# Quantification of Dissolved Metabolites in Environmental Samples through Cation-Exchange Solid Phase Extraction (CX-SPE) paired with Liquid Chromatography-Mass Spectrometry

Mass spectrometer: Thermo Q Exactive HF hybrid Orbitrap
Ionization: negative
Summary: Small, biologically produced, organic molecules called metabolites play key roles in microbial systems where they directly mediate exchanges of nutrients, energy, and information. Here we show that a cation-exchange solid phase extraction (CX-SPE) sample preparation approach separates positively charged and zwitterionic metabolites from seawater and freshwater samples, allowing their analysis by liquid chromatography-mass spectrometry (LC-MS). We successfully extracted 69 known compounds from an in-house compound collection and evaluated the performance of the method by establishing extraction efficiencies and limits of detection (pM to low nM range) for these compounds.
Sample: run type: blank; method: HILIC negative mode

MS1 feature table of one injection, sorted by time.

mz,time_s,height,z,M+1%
74.961,678,4.7e4,-,-
153.030,678,4.2e4,-,-
94.963,678,3.7e4,-,-
170.046,678,3.5e4,-,-
339.905,679,8.9e4,-,-
84.044,679,4.1e4,-,-
124.051,680,2.2e5,-,-
94.004,680,6.0e4,-,-
121.059,680,4.0e4,-,-
154.087,680,3.5e4,-,-
94.997,681,4.6e4,-,-
117.928,682,4.4e4,-,-
154.959,683,4.6e4,-,-
227.105,683,4.5e4,-,-
125.071,683,3.7e4,-,-
82.960,683,3.6e4,-,-
68.024,684,3.6e4,-,-
146.045,685,4.4e4,-,-
61.036,686,6.4e4,-,-
241.085,687,3.9e4,-,-
61.002,688,2.5e5,-,-
61.116,688,1.3e5,-,-
61.037,688,3.7e4,-,-
80.011,689,2.3e5,-,-
74.993,690,8.8e4,-,-
211.912,691,6.4e4,-,-
242.105,691,3.8e4,-,-
61.027,693,7.9e4,-,-
215.094,693,4.5e4,-,-
94.039,693,3.8e4,-,-
123.067,693,3.5e4,-,-
61.001,694,1.7e5,-,-
116.959,694,6.4e4,-,-
114.935,695,1.4e5,-,-
227.093,695,3.6e4,-,-
219.088,695,3.5e4,-,-
114.935,700,1.3e5,-,-
351.041,701,1.7e5,1,12
329.125,701,4.2e4,-,-
61.027,702,6.4e4,-,-
82.960,702,3.6e4,-,-
158.016,703,4.0e4,-,-
212.019,706,6.9e4,-,-
182.047,706,4.8e4,-,-
132.029,706,4.5e4,-,-
217.072,706,3.5e4,-,-
61.116,707,1.4e5,-,-
312.012,707,1.3e5,-,-
212.878,707,6.0e4,-,-
483.948,707,4.4e4,-,-
93.017,707,4.3e4,-,-
78.958,707,4.0e4,-,-
227.047,707,3.8e4,-,-
61.005,708,3.6e4,-,-
353.150,709,6.2e4,-,-
133.040,711,1.2e5,-,-
180.077,711,4.6e4,-,-
117.045,711,4.5e4,-,-
164.065,711,4.1e4,-,-
141.066,711,4.1e4,-,-
176.057,711,4.1e4,-,-
226.074,711,3.9e4,-,-
122.035,712,2.6e5,-,-
76.987,712,5.1e4,-,-
172.051,712,3.9e4,-,-
244.906,713,9.3e4,-,-
93.045,713,3.6e4,-,-
400.869,714,1.9e5,-,-
246.898,714,5.2e4,-,-
113.060,714,3.5e4,-,-
61.116,715,1.2e5,-,-
115.050,715,4.1e4,-,-
115.014,715,3.7e4,-,-
66.009,716,2.8e5,-,-
95.024,716,2.6e5,-,-
158.047,716,8.3e4,-,-
188.094,716,6.6e4,-,-
197.083,716,4.5e4,-,-
132.039,716,4.1e4,-,-
240.089,716,3.8e4,-,-
506.833,717,5.4e4,-,-
114.935,719,1.1e5,-,-
61.027,720,5.9e4,-,-
352.863,720,3.5e4,-,-
341.109,721,9.7e4,-,-
377.984,721,9.6e4,-,-
95.985,721,3.5e4,-,-
456.835,721,3.5e4,-,-
114.935,722,1.1e5,-,-
417.976,722,5.1e4,-,-
367.883,722,4.4e4,-,-
61.996,725,2.7e5,-,-
268.925,725,9.4e4,-,-
347.886,725,7.0e4,-,-
141.000,726,1.5e5,-,-
61.116,726,9.2e4,-,-
286.891,727,4.7e4,-,-
334.897,728,2.4e5,-,-
146.965,728,1.9e5,-,-
114.935,728,1.3e5,-,-
204.913,728,8.3e4,-,-
157.011,728,6.0e4,-,-
310.878,730,7.8e4,-,-
416.842,730,6.2e4,-,-
101.980,730,5.1e4,-,-
440.861,731,1.1e5,-,-
350.870,731,7.7e4,-,-
352.895,731,4.2e4,-,-
84.044,731,4.0e4,-,-
122.035,732,2.7e5,-,-
121.040,732,1.5e5,-,-
61.115,732,1.4e5,-,-
133.040,732,1.1e5,-,-
210.079,732,9.4e4,-,-
137.046,732,5.4e4,-,-
118.050,732,3.9e4,-,-
61.027,734,7.4e4,-,-
144.975,735,1.3e5,-,-
61.002,735,8.0e4,-,-
212.016,735,5.3e4,-,-
135.019,735,4.8e4,-,-
227.050,735,4.7e4,-,-
132.029,735,4.6e4,-,-
101.060,738,1.2e5,-,-
145.983,738,4.3e4,-,-
159.029,739,8.7e4,-,-
134.864,739,6.0e4,-,-
189.040,739,4.7e4,-,-
122.035,740,2.3e5,-,-
143.035,740,6.1e4,-,-
79.029,740,5.3e4,-,-
180.077,740,5.0e4,-,-
172.051,740,3.5e4,-,-
78.958,742,3.6e4,-,-
149.054,742,3.5e4,-,-
125.071,742,3.4e4,-,-
178.934,743,3.5e4,-,-
161.045,746,1.7e5,-,-
61.116,746,1.1e5,-,-
212.019,747,5.1e4,-,-
180.926,747,4.6e4,-,-
246.930,749,5.2e4,-,-
226.073,749,3.6e4,-,-
61.002,750,1.2e5,-,-
99.008,751,3.6e4,-,-
227.051,753,4.2e4,-,-
61.115,756,1.5e5,-,-
61.027,756,6.5e4,-,-
172.070,757,4.9e4,-,-
127.896,758,3.7e4,-,-
134.071,759,1.6e5,-,-
61.017,759,1.5e5,-,-
391.124,759,1.0e5,-,-
104.024,759,9.6e4,-,-
397.114,759,9.1e4,-,-
148.062,759,5.5e4,-,-
399.155,759,4.7e4,-,-
229.084,759,4.5e4,-,-
97.003,759,4.2e4,-,-
136.862,759,4.0e4,-,-
176.057,759,3.8e4,-,-
220.084,759,3.7e4,-,-
374.128,759,3.5e4,-,-
389.127,760,2.4e5,-,-
416.146,760,2.1e5,-,-
351.143,760,4.4e4,-,-
61.006,760,4.0e4,-,-
61.010,760,3.9e4,-,-
164.065,760,3.4e4,-,-
481.096,761,7.6e4,-,-
235.954,761,4.5e4,-,-
155.946,762,7.3e4,-,-
503.078,762,4.0e4,-,-
114.935,763,1.4e5,-,-
120.037,764,9.3e4,-,-
175.024,764,7.2e4,-,-
102.027,765,6.5e4,-,-
129.018,765,5.5e4,-,-
143.026,766,4.0e4,-,-
171.016,767,2.4e5,-,-
61.027,767,5.4e4,-,-
125.899,768,8.6e4,-,-
174.954,769,1.0e5,-,-
232.084,769,3.8e4,-,-
94.040,771,3.9e4,-,-
114.935,772,1.2e5,-,-
61.001,773,2.5e5,-,-
74.961,774,4.9e4,-,-
227.050,774,4.9e4,-,-
121.059,774,3.5e4,-,-
61.027,775,6.1e4,-,-
158.016,775,4.4e4,-,-
207.088,776,3.5e4,-,-
61.018,777,7.8e4,-,-
141.030,777,3.8e4,-,-
94.004,778,7.5e4,-,-
218.105,778,4.6e4,-,-
176.057,778,4.4e4,-,-
118.951,778,4.3e4,-,-
149.035,778,3.8e4,-,-
163.024,779,7.3e4,-,-
156.943,779,5.7e4,-,-
376.859,779,4.4e4,-,-
149.054,779,3.7e4,-,-
114.935,780,1.1e5,-,-
93.045,780,4.9e4,-,-
286.891,780,4.4e4,-,-
117.020,780,4.3e4,-,-
173.957,781,1.5e5,-,-
177.040,781,6.0e4,-,-
166.957,782,1.4e5,-,-
145.014,782,4.5e4,-,-
61.017,783,1.9e5,-,-
77.968,783,1.1e5,-,-
61.027,783,6.0e4,-,-
122.035,787,2.6e5,-,-
286.913,787,5.1e4,-,-
93.017,788,4.4e4,-,-
224.094,788,3.9e4,-,-
269.116,788,3.6e4,-,-
160.949,788,3.5e4,-,-
121.029,789,1.8e5,-,-
210.932,790,7.2e4,-,-
158.055,790,3.9e4,-,-
242.105,791,4.3e4,-,-
93.018,791,3.7e4,-,-
192.914,792,5.1e4,-,-
82.960,792,4.1e4,-,-
78.966,793,9.8e4,-,-
108.032,793,3.5e4,-,-
96.984,794,1.1e5,-,-
61.007,794,3.7e4,-,-
232.925,794,1.5e5,-,-
283.629,794,6.9e4,-,-
79.029,794,5.8e4,-,-
112.014,794,4.1e4,-,-
197.083,794,3.6e4,-,-
133.040,795,1.2e5,-,-
188.057,795,7.7e4,-,-
203.093,795,7.1e4,-,-
140.965,795,4.9e4,-,-
132.039,795,4.3e4,-,-
229.084,795,4.1e4,-,-
134.046,795,3.8e4,-,-
115.003,796,1.3e5,-,-
146.035,796,1.3e5,-,-
156.056,796,1.0e5,-,-
61.998,796,8.0e4,-,-
117.020,796,5.9e4,-,-
131.043,796,4.1e4,-,-
110.071,796,3.8e4,-,-
227.105,796,3.7e4,-,-
226.109,796,3.6e4,-,-
251.105,796,3.5e4,-,-
212.132,798,7.6e4,-,-
204.089,798,6.8e4,-,-
170.047,798,3.6e4,-,-
150.980,798,3.5e4,-,-
141.000,799,1.5e5,-,-
208.934,799,1.4e5,-,-
212.017,799,8.1e4,-,-
180.958,799,6.5e4,-,-
147.056,799,4.7e4,-,-
276.902,799,3.5e4,-,-
139.006,800,1.1e5,-,-
136.942,800,9.5e4,-,-
110.939,800,5.0e4,-,-
61.116,801,1.3e5,-,-
178.933,801,3.6e4,-,-
157.011,802,5.8e4,-,-
148.112,802,5.7e4,-,-
135.019,802,3.9e4,-,-
61.017,803,2.2e5,-,-
61.027,803,6.9e4,-,-
212.236,803,3.9e4,-,-
121.040,804,1.6e5,-,-
89.013,804,1.3e5,-,-
229.084,804,4.7e4,-,-
218.105,804,4.0e4,-,-
219.088,804,3.9e4,-,-
141.000,806,1.6e5,-,-
194.940,806,4.9e4,-,-
297.154,806,3.6e4,-,-
215.082,806,3.6e4,-,-
114.935,807,1.2e5,-,-
159.011,807,3.7e4,-,-
85.040,811,9.3e4,-,-
124.001,811,3.8e4,-,-
114.935,813,1.1e5,-,-
148.952,814,1.0e5,-,-
137.054,814,4.8e4,-,-
214.081,817,2.1e5,-,-
110.071,818,3.9e4,-,-
152.986,819,4.1e4,-,-
114.935,820,1.2e5,-,-
61.017,822,1.8e5,-,-
61.017,822,1.5e5,-,-
76.003,822,1.1e5,-,-
108.056,822,1.1e5,-,-
139.050,822,9.0e4,-,-
211.912,822,6.8e4,-,-
117.020,822,5.8e4,-,-
132.019,822,5.4e4,-,-
149.054,822,5.2e4,-,-
115.014,822,5.0e4,-,-
94.040,822,4.9e4,-,-
215.068,822,3.5e4,-,-
61.002,824,2.3e5,-,-
281.052,825,6.6e4,-,-
61.116,827,1.3e5,-,-
61.036,827,6.1e4,-,-
339.201,827,3.9e4,-,-
143.071,828,4.2e4,-,-
212.020,829,5.8e4,-,-
135.030,830,7.3e4,-,-
227.044,831,4.9e4,-,-
114.935,834,9.9e4,-,-
227.105,834,4.4e4,-,-
153.030,834,3.9e4,-,-
149.035,834,3.8e4,-,-
108.032,834,3.7e4,-,-
164.035,834,3.6e4,-,-
207.088,835,4.1e4,-,-
240.089,835,3.7e4,-,-
119.061,837,9.1e4,-,-
90.009,838,2.6e5,-,-
160.051,838,1.4e5,-,-
146.054,838,6.7e4,-,-
143.035,838,6.0e4,-,-
157.011,838,5.9e4,-,-
169.051,838,5.6e4,-,-
197.083,838,4.0e4,-,-
158.055,838,3.8e4,-,-
96.987,838,3.6e4,-,-
219.088,838,3.6e4,-,-
114.935,839,1.2e5,-,-
78.918,839,1.1e5,-,-
118.941,839,9.5e4,-,-
149.008,840,9.2e4,-,-
125.899,844,7.5e4,-,-
255.100,845,7.9e4,-,-
182.047,845,5.2e4,-,-
97.003,845,4.1e4,-,-
119.035,845,3.9e4,-,-
61.115,846,1.1e5,-,-
124.001,846,3.8e4,-,-
114.935,848,1.0e5,-,-
224.094,848,4.0e4,-,-
215.094,848,3.9e4,-,-
187.098,848,3.9e4,-,-
223.073,848,3.8e4,-,-
376.861,849,6.1e4,-,-
176.057,849,4.3e4,-,-
117.020,850,5.8e4,-,-
170.047,850,4.1e4,-,-
123.030,850,3.8e4,-,-
148.062,851,4.2e4,-,-
226.073,851,4.1e4,-,-
95.024,852,2.8e5,-,-
108.019,852,2.2e5,-,-
65.997,852,2.0e5,-,-
93.008,852,1.9e5,-,-
96.056,852,1.7e5,-,-
125.035,852,1.5e5,-,-
152.046,852,1.3e5,-,-
166.062,852,1.3e5,-,-
314.887,852,1.1e5,-,-
108.056,852,1.0e5,-,-
69.008,852,1.0e5,-,-
133.059,852,1.0e5,-,-
110.043,852,9.8e4,-,-
84.019,852,7.9e4,-,-
104.024,852,6.9e4,-,-
200.057,852,6.6e4,-,-
76.987,852,5.7e4,-,-
185.046,852,5.1e4,-,-
115.014,852,4.8e4,-,-
141.066,852,4.7e4,-,-
126.030,852,4.7e4,-,-
232.084,852,4.1e4,-,-
354.879,853,7.3e4,-,-
235.122,853,3.9e4,-,-
126.019,853,3.7e4,-,-
214.081,854,2.2e5,1,13
61.996,856,2.6e5,-,-
61.115,856,1.3e5,-,-
414.846,856,6.2e4,-,-
252.101,856,4.0e4,-,-
76.990,856,3.9e4,-,-
218.068,856,3.8e4,-,-
114.935,857,1.1e5,-,-
200.986,857,7.1e4,-,-
137.046,857,5.8e4,-,-
392.864,857,4.8e4,-,-
264.899,857,4.1e4,-,-
141.000,858,1.4e5,-,-
283.639,858,8.8e4,-,-
61.003,858,8.0e4,-,-
336.868,858,5.3e4,-,-
276.901,859,4.3e4,-,-
